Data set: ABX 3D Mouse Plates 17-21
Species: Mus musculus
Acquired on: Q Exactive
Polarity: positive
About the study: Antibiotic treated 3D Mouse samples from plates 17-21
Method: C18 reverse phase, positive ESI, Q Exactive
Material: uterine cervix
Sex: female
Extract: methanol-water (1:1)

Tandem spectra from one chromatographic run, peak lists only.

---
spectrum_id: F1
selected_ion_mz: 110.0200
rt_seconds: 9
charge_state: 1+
mz: [67.0546,68.9630,69.9342,70.9420,72.9375,77.9991,81.0699,87.0042,88.0043,96.0094,100.0242]
intensity: [8,9,36,8,9,18,5,100,5,6,5]

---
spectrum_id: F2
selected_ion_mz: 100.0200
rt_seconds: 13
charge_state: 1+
mz: [57.9352,58.9331,58.9538,58.9982,59.9307,59.9409,59.9991,72.9374,77.0086,82.0139,83.0146,88.0043,90.9475,95.0190]
intensity: [5,5,5,58,3,9,4,5,31,100,4,4,2,4]

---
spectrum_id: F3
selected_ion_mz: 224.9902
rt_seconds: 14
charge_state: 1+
mz: [62.9820,86.0967,90.9765,104.9924,116.9922,126.0370,132.9869,133.0981,135.0030,138.0529,164.9539,206.9761,207.0244,207.1216,224.9865]
intensity: [25,54,29,72,56,13,19,15,22,16,20,16,59,21,100]

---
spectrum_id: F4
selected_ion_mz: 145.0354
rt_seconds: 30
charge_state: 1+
mz: [72.0811,78.9972,84.9598,97.0077,102.9698,103.0543,104.0087,104.0577,121.9664,122.0193,126.9555]
intensity: [3,3,16,6,2,47,4,5,4,100,9]

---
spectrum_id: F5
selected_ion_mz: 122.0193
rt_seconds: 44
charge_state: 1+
mz: [60.9869,62.9295,78.9973,80.0496,80.9452,80.9929,84.9598,95.0497,97.0077,99.0033,100.0241,102.9704,104.0088,116.9662,120.0237,122.0193]
intensity: [3,2,6,1,1,1,7,1,19,4,1,1,4,1,1,100]

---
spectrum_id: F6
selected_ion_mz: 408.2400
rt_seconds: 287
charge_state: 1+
mz: [50.5891,88.7580,95.2290,106.3752,116.7152,143.6986,408.2450]
intensity: [9,10,10,11,10,11,100]

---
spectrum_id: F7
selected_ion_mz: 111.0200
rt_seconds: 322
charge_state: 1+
mz: [55.0547,55.9349,69.9343,70.9421,70.9581,72.9373,77.9990,87.0041,88.0043,88.9524,88.9683,89.0019,90.9477,96.0094,97.0096,98.0073]
intensity: [2,4,7,23,25,4,19,100,85,8,8,15,3,8,33,6]

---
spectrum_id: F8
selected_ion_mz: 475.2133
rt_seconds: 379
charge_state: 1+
mz: [58.0057,91.9145,135.1718,136.9312,154.9418,172.9524,184.8527,190.9632,192.9577,210.9677,228.9409,228.9787,246.9896,321.2112,339.2227,401.1765,419.1885,424.5139,433.2018,451.2105,457.2023,475.2135]
intensity: [1,3,2,25,38,49,2,8,8,36,3,29,3,10,14,4,2,2,4,2,21,100]

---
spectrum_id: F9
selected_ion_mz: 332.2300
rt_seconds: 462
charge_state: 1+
mz: [57.9503,72.8923,79.0545,91.0542,138.1169,332.2257]
intensity: [12,10,14,12,12,100]

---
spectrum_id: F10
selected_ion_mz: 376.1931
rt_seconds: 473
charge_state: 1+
mz: [55.9348,72.9373,90.9475,237.0578,255.0673,283.1133,331.1351,333.1507,334.1670,335.1664,336.1696,353.1778,376.1910]
intensity: [3,4,2,4,4,3,7,21,13,100,10,3,2]

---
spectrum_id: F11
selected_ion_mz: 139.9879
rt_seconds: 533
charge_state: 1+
mz: [57.9353,72.9374,74.0966,98.9613,116.9719,139.9879]
intensity: [17,2,2,9,100,5]

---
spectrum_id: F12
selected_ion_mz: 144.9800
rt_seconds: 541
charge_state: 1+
mz: [62.9294,103.9555,120.9649,121.9661,144.9821]
intensity: [22,13,3,100,4]

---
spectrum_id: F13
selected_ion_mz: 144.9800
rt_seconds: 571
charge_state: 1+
mz: [62.9295,103.9555,121.9661,144.9822]
intensity: [18,12,100,5]

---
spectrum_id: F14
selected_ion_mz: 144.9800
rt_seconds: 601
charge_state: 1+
mz: [62.9295,103.9555,121.9662,144.9820]
intensity: [20,13,100,4]

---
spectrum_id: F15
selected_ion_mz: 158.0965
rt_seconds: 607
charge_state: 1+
mz: [74.0698,78.0831,90.9768,102.0910,117.9594,144.9085,158.0965]
intensity: [3,4,21,4,7,4,100]

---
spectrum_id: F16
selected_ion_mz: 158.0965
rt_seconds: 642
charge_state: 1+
mz: [90.9766,105.0820,158.0963]
intensity: [53,4,100]

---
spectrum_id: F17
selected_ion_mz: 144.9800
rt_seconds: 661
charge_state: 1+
mz: [62.9295,103.9556,121.9662,144.9819]
intensity: [19,11,100,4]

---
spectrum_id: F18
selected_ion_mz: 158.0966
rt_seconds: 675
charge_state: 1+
mz: [75.9554,90.9767,131.9102,158.0964]
intensity: [4,54,5,100]

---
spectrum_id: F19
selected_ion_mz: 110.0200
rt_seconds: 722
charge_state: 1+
mz: [68.9629,69.9343,70.9421,72.9374,77.9989,87.0041,88.0043,90.9477,96.0093,97.0095]
intensity: [5,13,2,4,23,100,24,3,5,8]
